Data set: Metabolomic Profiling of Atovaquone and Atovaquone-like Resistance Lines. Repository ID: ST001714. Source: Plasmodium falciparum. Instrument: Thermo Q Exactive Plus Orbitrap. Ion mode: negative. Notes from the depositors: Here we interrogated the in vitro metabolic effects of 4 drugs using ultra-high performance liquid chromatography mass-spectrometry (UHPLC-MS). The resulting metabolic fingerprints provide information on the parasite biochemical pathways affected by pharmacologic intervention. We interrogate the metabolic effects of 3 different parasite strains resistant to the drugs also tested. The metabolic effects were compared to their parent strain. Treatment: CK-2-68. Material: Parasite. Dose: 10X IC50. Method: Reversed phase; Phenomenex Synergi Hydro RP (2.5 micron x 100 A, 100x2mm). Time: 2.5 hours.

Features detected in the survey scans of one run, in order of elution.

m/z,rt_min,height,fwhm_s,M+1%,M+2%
375.279,17.09,3.8e5,12,23,32
260.150,17.09,2.4e5,11,12,-
270.208,17.09,2.3e5,9,-,-
359.255,17.10,4.8e5,18,19,-
252.161,17.10,1.9e5,10,15,-
422.303,17.11,5.9e5,6,24,3
301.213,17.11,1.2e5,13,17,-
255.172,17.13,1.6e5,11,13,-
275.186,17.13,9.4e4,9,-,-
419.339,17.15,1.8e5,6,25,-
368.292,17.15,1.4e5,8,21,-
296.187,17.16,5.2e5,7,17,-
369.276,17.16,1.8e5,7,22,-
289.213,17.17,1.2e5,16,14,-
343.260,17.20,2.1e5,9,19,-
488.163,17.20,1.4e5,8,23,31
261.134,17.20,1.0e5,9,14,-
629.315,17.20,1.0e5,6,-,-
279.018,17.20,3.5e5,6,9,-
555.053,17.20,1.8e5,6,26,7
357.029,17.21,5.6e5,6,15,35
530.173,17.21,4.3e5,6,23,34
338.022,17.21,1.3e5,8,13,35
573.042,17.22,9.7e4,5,18,67
302.234,17.25,1.2e5,10,17,-
356.208,17.26,1.6e5,10,20,-
379.297,17.26,1.3e5,9,28,-
411.323,17.26,9.8e4,8,28,-
332.262,17.27,3.5e5,8,17,10
266.213,17.27,1.3e5,9,23,-
429.370,17.27,1.2e5,8,-,-
284.259,17.27,9.1e4,9,-,-
275.205,17.30,1.8e5,11,-,-
352.247,17.30,1.6e5,7,-,-
376.269,17.30,9.9e4,7,-,-
338.270,17.30,9.6e4,8,20,-
428.313,17.31,3.2e5,9,22,4
284.187,17.32,4.1e5,8,17,-
310.239,17.32,9.4e4,8,19,-
277.192,17.32,9.2e4,6,20,-
282.244,17.33,1.8e5,7,17,-
299.198,17.34,1.0e5,7,-,-
309.151,17.37,4.7e5,12,6,-
442.338,17.37,2.6e5,8,14,-
390.151,17.37,1.9e5,15,20,-
278.116,17.37,1.6e5,7,-,-
466.329,17.37,1.5e5,7,-,-
330.177,17.37,1.4e5,15,-,-
336.180,17.37,1.3e5,13,-,-
557.282,17.37,1.2e5,11,-,-
402.250,17.37,1.0e5,14,22,-
384.134,17.39,1.7e5,10,19,-
288.163,17.40,6.7e5,9,16,-
386.255,17.40,6.2e5,12,21,-
322.133,17.40,4.2e5,10,12,-
439.282,17.40,3.1e5,10,26,-
525.355,17.40,2.7e5,10,32,-
324.122,17.40,2.2e5,9,16,-
292.154,17.40,1.7e5,10,16,-
287.166,17.40,1.5e5,9,-,-
284.104,17.40,1.5e5,9,-,-
467.313,17.40,1.4e5,9,25,-
464.263,17.40,1.3e5,5,33,-
483.308,17.40,1.3e5,10,34,-
551.265,17.40,1.3e5,7,26,-
452.314,17.40,1.2e5,7,-,-
289.162,17.40,1.2e5,10,-,-
442.282,17.40,1.2e5,6,30,-
509.323,17.40,1.2e5,9,37,-
511.339,17.40,9.5e4,10,23,25
399.251,17.40,9.4e4,13,26,-
366.140,17.40,9.4e4,10,-,-
495.308,17.40,9.4e4,6,22,-
718.397,17.41,6.1e5,5,43,9
724.414,17.41,5.5e5,7,42,9
480.308,17.41,2.7e5,5,28,-
413.265,17.41,2.4e5,8,-,-
528.410,17.41,2.3e5,7,16,-
523.339,17.41,1.3e5,10,34,-
450.299,17.41,1.2e5,7,26,-
527.407,17.44,7.2e5,7,-,-
290.158,17.44,4.7e5,10,-,-
471.344,17.44,4.4e5,9,28,-
457.328,17.44,3.1e5,10,26,-
549.389,17.44,2.9e5,6,29,-
522.355,17.44,2.0e5,7,27,-
262.121,17.44,1.9e5,9,-,-
456.306,17.44,1.8e5,6,-,-
494.324,17.44,1.5e5,6,30,-
540.366,17.44,1.2e5,12,32,-
311.123,17.44,1.0e5,8,-,-
334.165,17.44,9.1e4,12,-,-
471.308,17.45,5.6e5,8,23,5
439.318,17.45,5.0e5,8,-,-
568.470,17.45,4.2e5,9,34,9
434.303,17.45,1.9e5,8,29,-
408.237,17.45,1.1e5,13,22,-
437.303,17.47,2.4e5,6,24,-
332.176,17.47,9.9e4,16,-,-
423.287,17.48,5.9e5,8,25,4
333.173,17.48,2.8e5,15,14,-
470.324,17.48,1.3e5,11,-,-
440.321,17.48,1.2e5,9,-,-
272.187,17.49,6.1e5,12,16,-
524.371,17.49,1.0e5,12,28,-
580.434,17.49,9.4e4,12,-,-
507.344,17.50,6.1e5,7,29,4
442.206,17.54,1.5e5,7,23,-
275.075,17.54,1.5e5,7,15,-
499.303,17.55,4.6e5,7,26,4
465.297,17.55,1.6e5,9,25,-
441.298,17.55,1.6e5,17,-,-
497.324,17.55,1.3e5,12,-,-
456.345,17.55,1.3e5,17,-,-
468.345,17.57,3.5e5,9,25,-
481.329,17.57,1.6e5,8,28,-
272.151,17.58,3.0e5,12,14,-
301.214,17.60,4.5e5,14,16,-
281.224,17.60,1.0e5,15,-,-
314.198,17.61,2.4e5,13,17,-
284.223,17.61,2.0e5,12,17,-
298.166,17.61,2.0e5,15,16,-
481.293,17.62,1.7e5,7,24,-
270.135,17.63,6.5e5,6,15,-
398.032,17.63,2.1e5,6,9,-
287.198,17.63,9.7e4,20,-,-
359.256,17.64,3.5e5,21,20,-
328.213,17.64,1.7e5,9,19,-
442.318,17.65,1.6e5,7,23,-
318.184,17.66,2.6e5,7,19,33
282.244,17.69,1.5e5,9,17,-
292.177,17.70,1.7e5,10,14,-
510.391,17.70,1.6e5,11,32,-
292.192,17.70,1.5e5,9,20,-
321.154,17.70,1.3e5,5,-,-
284.187,17.71,2.6e5,7,18,-
583.470,17.71,2.4e5,6,32,-
283.239,17.71,1.2e5,9,-,-
319.216,17.71,9.8e4,8,-,-
329.245,17.72,1.3e5,15,-,-
405.283,17.73,5.3e5,6,13,39
382.258,17.73,2.4e5,6,20,-
584.501,17.73,2.0e5,8,33,-
362.272,17.73,1.5e5,6,15,82
542.454,17.73,1.4e5,10,34,-
254.176,17.73,1.1e5,15,-,-
459.381,17.74,1.2e5,8,26,-
601.516,17.74,1.1e5,5,36,-
530.454,17.74,9.4e4,6,32,-
460.365,17.75,1.5e5,8,31,-
541.349,17.75,1.3e5,8,30,-
527.407,17.76,3.0e5,9,-,-
543.402,17.76,1.5e5,7,28,-
266.176,17.77,6.9e5,8,19,-
514.459,17.77,2.8e5,6,33,-
347.168,17.77,2.0e5,9,-,-
351.033,17.77,1.6e5,6,19,-
585.521,17.77,1.6e5,5,36,-
567.475,17.77,1.5e5,7,42,-
326.234,17.77,1.5e5,9,20,-
289.213,17.78,6.4e5,10,16,-
389.288,17.78,4.6e5,9,14,36
348.164,17.78,4.3e5,9,13,-
511.412,17.78,3.7e5,9,31,-
485.287,17.78,2.0e5,7,27,-
568.506,17.78,1.8e5,6,32,-
492.417,17.78,1.5e5,7,30,-
357.240,17.78,1.2e5,14,-,-
350.268,17.78,1.1e5,7,-,-
344.281,17.78,1.1e5,9,-,-
526.459,17.78,1.1e5,6,29,-
444.370,17.78,9.7e4,7,29,-
443.386,17.79,5.8e5,9,26,-
591.508,17.79,3.1e5,6,34,-
380.248,17.79,3.1e5,9,20,-
508.412,17.79,2.1e5,9,35,-
324.143,17.79,1.1e5,9,-,-
549.389,17.79,1.0e5,8,27,-
528.410,17.79,9.1e4,8,-,-
543.438,17.80,4.2e5,6,31,-
524.407,17.80,1.7e5,7,28,-
376.307,17.80,1.2e5,9,28,-
352.247,17.80,9.3e4,10,-,-
485.324,17.81,6.9e5,5,25,-
527.443,17.81,5.5e5,5,27,-
466.292,17.81,4.0e5,6,26,-
485.360,17.81,3.8e5,5,26,-
626.585,17.81,1.8e5,6,43,-
402.286,17.81,1.4e5,7,29,-
499.448,17.81,1.4e5,8,38,-
338.270,17.81,1.2e5,9,-,-
348.201,17.82,3.0e5,7,15,-
466.329,17.82,2.2e5,6,29,-
317.208,17.82,2.0e5,8,20,-
347.204,17.82,1.4e5,7,-,-
324.179,17.82,1.2e5,6,-,-
314.270,17.82,1.0e5,10,-,-
497.433,17.84,2.8e5,7,33,-
257.187,17.84,1.1e5,9,-,-
278.153,17.84,9.9e4,7,-,-
